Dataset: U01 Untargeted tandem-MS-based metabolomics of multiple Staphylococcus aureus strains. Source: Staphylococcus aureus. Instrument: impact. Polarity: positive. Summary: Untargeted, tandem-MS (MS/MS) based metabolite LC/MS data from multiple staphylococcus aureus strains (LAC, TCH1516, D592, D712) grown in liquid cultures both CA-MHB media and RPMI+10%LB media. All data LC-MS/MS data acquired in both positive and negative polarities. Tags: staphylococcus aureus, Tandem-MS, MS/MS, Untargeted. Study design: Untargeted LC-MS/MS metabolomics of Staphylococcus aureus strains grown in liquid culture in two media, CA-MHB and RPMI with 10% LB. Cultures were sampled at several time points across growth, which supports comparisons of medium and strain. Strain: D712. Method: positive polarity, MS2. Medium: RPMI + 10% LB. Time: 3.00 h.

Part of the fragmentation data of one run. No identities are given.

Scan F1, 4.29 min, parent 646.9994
[110.072,16];[120.082,28];[155.087,21];[183.146,15];
[195.113,33];[216.099,19];[217.111,16];[226.116,41];
[235.110,27];[244.135,21];[266.117,43];[278.147,22];
[296.151,31];[323.179,22];[331.156,34];[332.150,18];
[339.198,17];[363.174,31];[363.676,15];[367.231,20];
[377.216,16];[395.178,15];[395.217,22];[419.718,30];
[420.212,33];[428.212,100];[429.211,23];[468.234,15];
[526.277,23];[536.247,58];[558.798,17];[567.301,17];
[574.310,17];[616.832,30];[617.324,21];[617.836,15]

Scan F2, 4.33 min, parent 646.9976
[101.071,18];[110.072,19];[120.079,35];[155.089,21];
[195.112,25];[212.140,21];[226.115,59];[230.111,28];
[235.118,18];[245.128,17];[249.097,16];[252.140,16];
[259.135,20];[266.123,40];[278.152,27];[296.163,32];
[323.174,23];[331.157,51];[363.177,53];[395.237,29];
[419.718,35];[420.216,18];[428.215,100];[429.224,27];
[468.240,18];[536.247,28];[558.290,21];[558.789,26];
[567.304,20];[573.305,26];[607.823,23];[616.845,27];
[617.352,24];[628.303,27];[644.313,20];[645.341,23]

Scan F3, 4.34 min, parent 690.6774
[120.078,19];[183.144,13];[195.111,23];[211.149,20];
[212.141,15];[216.096,13];[217.083,15];[223.158,16];
[226.109,18];[229.153,43];[235.111,12];[245.128,22];
[251.149,21];[252.152,11];[269.111,24];[278.153,23];
[296.157,24];[314.135,21];[323.176,30];[331.157,35];
[360.196,11];[363.176,15];[367.231,12];[380.167,21];
[395.226,16];[397.161,20];[428.220,100];[429.223,20];
[485.243,17];[526.276,13];[533.779,11];[573.323,15];
[673.337,26];[673.852,11];[682.360,18];[682.857,11]

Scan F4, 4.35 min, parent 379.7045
[84.043,4];[102.050,5];[115.087,2];[118.085,7];
[120.078,20];[121.087,3];[141.100,10];[143.115,16];
[144.118,2];[146.089,3];[169.093,10];[169.127,10];
[171.112,18];[174.125,4];[183.108,19];[195.121,2];
[197.124,9];[199.103,28];[200.111,3];[217.130,100];
[218.134,14];[227.095,28];[228.110,4];[229.116,18];
[245.123,33];[246.130,9];[247.122,4];[268.164,16];
[273.150,4];[288.164,5];[298.161,5];[326.157,5];
[326.183,4];[342.181,3];[344.179,14];[374.166,6]

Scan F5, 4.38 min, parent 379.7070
[84.042,5];[102.056,10];[118.083,7];[120.079,24];
[130.044,3];[141.099,11];[143.116,20];[169.097,11];
[169.130,8];[171.110,16];[174.124,4];[183.109,17];
[197.126,8];[199.106,33];[200.113,3];[217.133,100];
[218.136,11];[227.100,22];[228.099,3];[229.117,22];
[230.117,3];[245.127,44];[245.167,4];[246.131,4];
[247.116,2];[268.164,15];[269.165,3];[288.167,3];
[298.150,5];[316.167,4];[326.167,5];[327.172,3];
[342.180,4];[344.182,13];[345.185,3];[374.177,4]

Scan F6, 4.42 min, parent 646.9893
[110.067,31];[120.079,39];[183.155,23];[195.095,24];
[199.071,22];[199.106,31];[216.101,20];[217.131,31];
[226.113,53];[227.128,19];[229.149,100];[235.111,27];
[245.132,20];[266.126,32];[268.159,19];[270.104,33];
[278.151,24];[296.157,28];[316.145,19];[331.153,56];
[344.182,49];[363.160,35];[405.721,20];[406.206,19];
[419.729,23];[428.208,64];[468.257,30];[500.226,21];
[550.224,36];[558.764,25];[573.298,25];[616.826,34];
[617.320,23];[628.293,22];[644.303,50];[645.324,26]

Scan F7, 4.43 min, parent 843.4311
[169.139,1];[215.141,2];[338.140,1];[385.241,1];
[409.197,1];[437.201,1];[438.203,1];[504.275,1];
[550.296,1];[603.348,4];[604.351,2];[744.357,4];
[745.363,2];[843.420,100]

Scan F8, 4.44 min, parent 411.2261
[84.042,10];[102.054,14];[103.053,2];[127.084,11];
[129.065,6];[155.079,23];[167.080,21];[168.078,3];
[169.131,100];[170.132,9];[185.160,4];[195.075,19];
[197.125,46];[198.129,5];[213.082,14];[215.135,36];
[216.137,7];[223.066,4];[226.155,6];[227.099,2];
[241.079,8];[254.140,3];[254.154,3];[255.093,5];
[255.141,3];[272.158,16];[292.123,10];[310.205,6];
[311.209,3];[320.122,3];[338.128,12];[339.130,3];
[339.226,5];[367.225,20];[368.221,4];[409.207,8]

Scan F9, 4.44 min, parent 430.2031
[84.042,8];[116.066,8];[167.085,11];[169.130,10];
[185.165,15];[188.103,9];[213.165,10];[215.137,9];
[217.133,11];[226.158,17];[244.129,10];[245.128,14];
[260.203,10];[261.142,16];[268.124,8];[278.153,11];
[287.159,21];[296.142,15];[309.128,11];[310.157,40];
[316.144,30];[324.125,8];[330.139,24];[342.121,9];
[357.187,13];[365.156,8];[365.681,10];[366.179,8];
[380.656,100];[381.158,34];[381.665,20];[383.166,11];
[383.209,10];[385.177,9];[407.211,21];[423.203,23]

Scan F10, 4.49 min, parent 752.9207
[211.148,6];[212.100,5];[215.138,100];[216.140,11];
[226.117,24];[230.110,7];[308.197,7];[316.188,12];
[331.156,6];[340.161,33];[341.168,8];[357.188,9];
[409.238,7];[425.249,10];[426.250,6];[453.196,5];
[453.243,33];[454.238,7];[522.265,10];[523.263,6];
[537.302,11];[540.277,7];[541.271,5];[550.293,5];
[594.341,6];[610.350,8];[620.332,10];[621.325,5];
[625.356,5];[635.361,12];[636.337,12];[637.336,5];
[638.346,24];[639.340,10];[653.365,35];[654.364,13]

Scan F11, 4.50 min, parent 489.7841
[86.095,11];[116.070,16];[128.103,6];[134.068,24];
[173.124,34];[178.093,12];[198.071,6];[198.123,23];
[200.145,7];[201.127,7];[203.103,8];[206.095,11];
[209.091,7];[213.115,6];[213.135,7];[215.084,8];
[226.117,58];[227.125,12];[229.153,100];[230.152,10];
[241.190,6];[244.127,7];[247.155,22];[275.148,11];
[312.170,8];[323.126,10];[326.207,64];[327.201,7];
[340.162,63];[341.147,14];[390.180,7];[408.213,8];
[425.250,15];[426.148,6];[453.258,22];[485.288,7]

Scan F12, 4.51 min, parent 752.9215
[173.127,6];[198.120,4];[199.105,5];[211.141,4];
[215.139,100];[216.141,7];[226.117,23];[227.124,4];
[230.112,6];[308.191,8];[312.167,5];[316.187,10];
[331.163,5];[340.160,41];[341.160,6];[391.229,6];
[409.244,8];[425.252,11];[426.250,6];[453.249,27];
[454.246,7];[522.273,6];[523.257,5];[537.301,7];
[540.276,8];[541.297,5];[594.336,4];[610.360,5];
[620.348,8];[625.372,4];[635.354,10];[636.348,8];
[638.355,18];[639.351,7];[653.359,15];[654.376,7]

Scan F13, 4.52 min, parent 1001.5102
[155.079,2];[183.149,2];[217.134,2];[229.152,2];
[230.085,2];[230.112,10];[233.127,4];[252.135,4];
[261.125,2];[337.221,8];[338.218,2];[365.220,17];
[366.217,2];[440.253,2];[484.302,1];[505.254,3];
[512.290,2];[513.301,2];[528.284,3];[562.257,3];
[577.302,4];[594.324,34];[595.327,10];[596.331,1];
[609.338,1];[741.365,3];[741.405,4];[742.389,2];
[744.417,4];[745.416,3];[772.403,10];[773.408,6];
[984.490,5];[985.497,2];[986.473,1];[1001.517,100]

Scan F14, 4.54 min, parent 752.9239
[173.129,8];[211.144,5];[215.139,100];[216.143,12];
[226.118,23];[227.124,4];[230.114,7];[308.198,7];
[312.167,5];[316.186,12];[340.163,35];[341.164,6];
[357.185,5];[391.240,4];[408.229,4];[409.242,6];
[425.251,13];[426.250,6];[436.221,4];[453.248,36];
[454.255,8];[522.276,7];[523.261,5];[537.300,10];
[540.275,7];[541.291,4];[594.342,4];[610.366,5];
[620.340,7];[625.373,5];[635.351,11];[636.351,9];
[638.355,19];[639.356,5];[653.369,28];[654.369,9]

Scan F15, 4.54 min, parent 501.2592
[101.069,9];[116.070,37];[120.079,26];[126.055,14];
[136.076,46];[155.080,27];[173.128,44];[183.149,34];
[204.143,14];[213.088,21];[215.135,46];[217.085,13];
[217.129,15];[226.118,36];[229.094,10];[229.153,16];
[230.070,16];[230.113,100];[231.117,17];[233.127,28];
[240.170,10];[243.125,11];[244.111,9];[244.129,11];
[245.126,14];[252.126,12];[261.118,18];[301.196,9];
[312.173,18];[318.143,10];[337.231,18];[340.166,40];
[365.226,12];[399.209,12];[437.219,11];[453.235,14]

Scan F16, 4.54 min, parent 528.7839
[116.074,3];[120.082,7];[127.086,31];[128.089,3];
[130.058,2];[141.098,3];[155.081,48];[156.082,6];
[173.104,2];[173.127,6];[174.129,3];[183.152,5];
[186.124,21];[187.125,2];[197.136,3];[213.091,3];
[214.118,3];[217.137,9];[219.133,11];[220.136,3];
[229.154,100];[230.116,4];[230.160,11];[252.142,3];
[256.142,7];[274.156,5];[284.128,27];[285.136,5];
[294.162,2];[302.140,4];[369.206,6];[397.209,7];
[399.194,3];[468.291,2];[512.227,3];[527.211,2]

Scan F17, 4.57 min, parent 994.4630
[230.076,9];[233.128,33];[234.132,8];[261.124,82];
[262.126,10];[279.136,7];[341.183,7];[358.136,41];
[359.127,16];[376.188,100];[377.190,23];[477.213,10];
[478.196,7];[488.160,10];[488.192,9];[489.273,25];
[490.266,8];[505.204,47];[506.197,24];[507.202,8];
[573.274,11];[584.242,8];[585.236,7];[590.298,17];
[591.280,16];[601.266,22];[602.267,11];[618.291,68];
[619.284,56];[620.269,11];[620.291,11];[715.351,7];
[878.410,17];[879.402,23];[880.406,7];[994.456,48]

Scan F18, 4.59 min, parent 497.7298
[101.074,20];[116.071,100];[117.072,10];[120.082,31];
[133.066,10];[136.077,49];[137.082,14];[184.069,13];
[185.060,16];[198.097,18];[212.066,10];[213.084,11];
[226.079,18];[229.157,11];[230.081,31];[233.130,28];
[234.128,9];[243.107,13];[244.097,19];[244.118,11];
[247.102,12];[248.104,14];[248.144,12];[261.120,12];
[262.114,14];[276.130,10];[279.136,12];[313.116,10];
[327.140,11];[341.117,20];[358.136,39];[359.121,10];
[443.168,10];[460.194,12];[461.165,12];[478.219,11]

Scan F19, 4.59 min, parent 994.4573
[116.070,10];[233.129,24];[234.132,7];[261.123,65];
[262.119,13];[276.134,8];[279.140,11];[358.136,36];
[359.114,13];[359.143,12];[376.188,100];[377.194,29];
[389.225,8];[460.198,8];[477.210,8];[488.180,8];
[489.173,8];[489.259,23];[505.208,35];[506.197,33];
[507.206,10];[573.246,9];[573.286,9];[584.246,14];
[590.295,11];[591.288,17];[601.273,21];[602.248,12];
[602.291,10];[618.299,67];[619.286,58];[620.268,18];
[716.346,10];[878.403,18];[879.390,20];[994.466,56]

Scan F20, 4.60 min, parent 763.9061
[173.128,16];[198.122,8];[201.122,9];[211.147,12];
[215.139,100];[216.141,12];[226.122,33];[230.105,8];
[244.129,12];[308.207,10];[316.187,18];[326.203,9];
[340.165,36];[341.158,9];[341.188,8];[357.213,51];
[358.218,9];[425.247,11];[426.250,8];[453.244,21];
[454.235,11];[523.250,9];[537.322,8];[540.277,10];
[553.334,18];[635.349,11];[636.345,11];[638.337,18];
[647.340,10];[653.369,19];[656.852,8];[657.338,8];
[663.855,29];[664.347,24];[664.861,14];[675.336,8]

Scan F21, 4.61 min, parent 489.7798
[116.077,9];[120.082,9];[134.074,7];[166.091,8];
[167.083,7];[167.116,10];[173.126,49];[183.145,22];
[198.082,12];[198.127,16];[211.150,17];[213.128,7];
[217.143,13];[218.138,8];[225.122,9];[226.117,42];
[227.119,12];[229.154,100];[230.152,7];[235.152,8];
[245.128,21];[263.147,11];[315.159,9];[316.191,9];
[326.159,11];[326.209,47];[327.213,8];[340.157,51];
[341.160,12];[349.256,7];[356.199,7];[357.191,7];
[423.091,7];[437.205,15];[453.257,14];[454.246,12]

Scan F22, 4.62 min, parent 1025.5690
[199.143,3];[245.115,9];[296.199,2];[342.183,9];
[343.189,2];[355.160,4];[356.145,3];[373.175,6];
[427.273,2];[455.270,12];[456.275,3];[472.297,4];
[486.273,4];[555.337,4];[583.329,35];[584.335,12];
[653.405,9];[654.412,4];[682.405,4];[730.386,3];
[781.468,45];[782.468,18];[783.476,5];[810.413,3];
[827.439,100];[828.441,48];[829.448,12];[1025.561,63]

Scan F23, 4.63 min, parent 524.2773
[120.077,14];[126.055,8];[167.115,6];[171.148,83];
[172.147,5];[181.093,6];[195.111,10];[199.143,22];
[209.090,7];[217.132,30];[218.140,6];[227.103,7];
[229.154,7];[233.166,9];[245.116,100];[246.118,12];
[342.181,37];[343.185,11];[358.212,10];[376.681,29];
[377.183,15];[379.201,6];[395.140,6];[425.209,84];
[425.709,38];[426.205,13];[427.273,15];[428.275,6];
[455.264,27];[456.271,11];[472.293,11];[473.280,6];
[480.255,6];[481.254,6];[486.272,12];[508.232,19]

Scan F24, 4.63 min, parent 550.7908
[133.062,6];[136.074,28];[155.082,22];[156.083,3];
[183.148,25];[184.154,3];[195.112,3];[211.142,5];
[213.085,18];[217.131,26];[230.112,100];[231.113,10];
[233.123,3];[235.142,19];[236.150,3];[240.172,7];
[245.126,14];[246.118,3];[252.134,11];[254.147,3];
[261.121,4];[263.143,9];[264.138,4];[302.152,3];
[337.220,37];[338.223,8];[342.173,3];[360.197,3];
[365.216,22];[366.220,3];[399.196,8];[400.210,4];
[439.189,3];[464.278,3];[484.280,5];[512.288,3]

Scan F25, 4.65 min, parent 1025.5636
[245.113,6];[296.197,2];[342.180,10];[343.184,2];
[355.160,4];[356.148,3];[373.169,5];[427.270,3];
[455.266,13];[456.267,2];[472.291,4];[486.268,4];
[554.336,3];[555.327,3];[583.323,33];[584.327,10];
[585.328,2];[653.404,8];[654.399,3];[682.395,4];
[730.383,3];[781.460,38];[782.464,16];[783.469,4];
[827.429,100];[828.433,42];[829.435,12];[1025.570,59]

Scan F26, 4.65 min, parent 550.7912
[120.078,3];[133.058,7];[136.074,30];[155.080,25];
[156.081,3];[183.147,29];[184.151,3];[211.140,4];
[213.086,18];[214.087,2];[217.134,20];[218.137,2];
[230.112,100];[231.113,10];[233.126,3];[235.143,16];
[236.144,3];[240.165,9];[245.128,17];[246.130,3];
[252.135,16];[261.124,3];[263.137,8];[268.164,3];
[269.158,3];[285.191,4];[302.152,3];[337.221,36];
[338.226,10];[360.185,3];[365.218,26];[366.219,5];
[399.201,7];[400.203,3];[484.283,3];[496.260,3]

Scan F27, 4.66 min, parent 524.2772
[98.061,9];[120.078,15];[126.054,13];[167.121,12];
[171.148,76];[172.146,10];[177.102,7];[195.113,12];
[199.139,19];[209.090,7];[217.133,29];[226.119,7];
[227.109,7];[229.155,40];[245.115,100];[246.125,13];
[342.183,33];[355.171,10];[358.195,12];[358.217,12];
[375.239,9];[376.679,32];[379.188,8];[395.152,10];
[425.204,79];[425.710,22];[426.211,14];[426.712,9];
[427.273,19];[455.266,29];[456.261,7];[472.298,17];
[480.251,15];[494.285,8];[508.243,18]

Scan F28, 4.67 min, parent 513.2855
[84.042,3];[120.078,23];[121.081,3];[126.051,5];
[148.057,4];[167.116,7];[171.146,20];[172.151,3];
[181.094,6];[195.110,18];[199.142,6];[208.106,3];
[209.089,9];[214.137,3];[217.131,26];[218.130,5];
[227.100,6];[233.162,5];[245.113,100];[246.115,12];
[306.139,3];[314.183,3];[330.217,3];[342.177,35];
[343.182,7];[355.159,5];[358.211,12];[359.214,3];
[375.233,6];[427.267,19];[428.266,5];[455.262,28];
[456.264,8];[472.286,16];[473.291,4];[486.268,8]

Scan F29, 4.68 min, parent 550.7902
[116.070,3];[120.080,5];[133.062,7];[136.075,33];
[137.074,3];[155.081,32];[156.083,3];[183.149,32];
[184.149,3];[211.144,4];[213.086,24];[217.133,23];
[218.138,4];[230.112,100];[231.115,11];[233.129,3];
[235.141,20];[236.148,3];[240.172,12];[245.126,18];
[246.130,3];[252.133,21];[253.132,4];[261.126,3];
[263.136,13];[285.197,3];[337.223,43];[338.229,6];
[342.176,4];[360.194,3];[365.215,22];[366.222,5];
[399.199,12];[400.203,3];[484.290,5];[512.284,3]

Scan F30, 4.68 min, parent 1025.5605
[199.144,3];[245.111,9];[342.181,7];[343.188,2];
[355.163,3];[356.145,3];[359.200,3];[373.172,8];
[427.267,3];[455.266,10];[472.293,4];[486.265,4];
[555.334,3];[583.325,31];[584.332,9];[653.407,9];
[654.401,3];[682.395,4];[730.387,3];[781.466,38];
[782.466,19];[783.462,4];[810.411,2];[827.436,100];
[828.435,46];[829.441,12];[830.448,2]
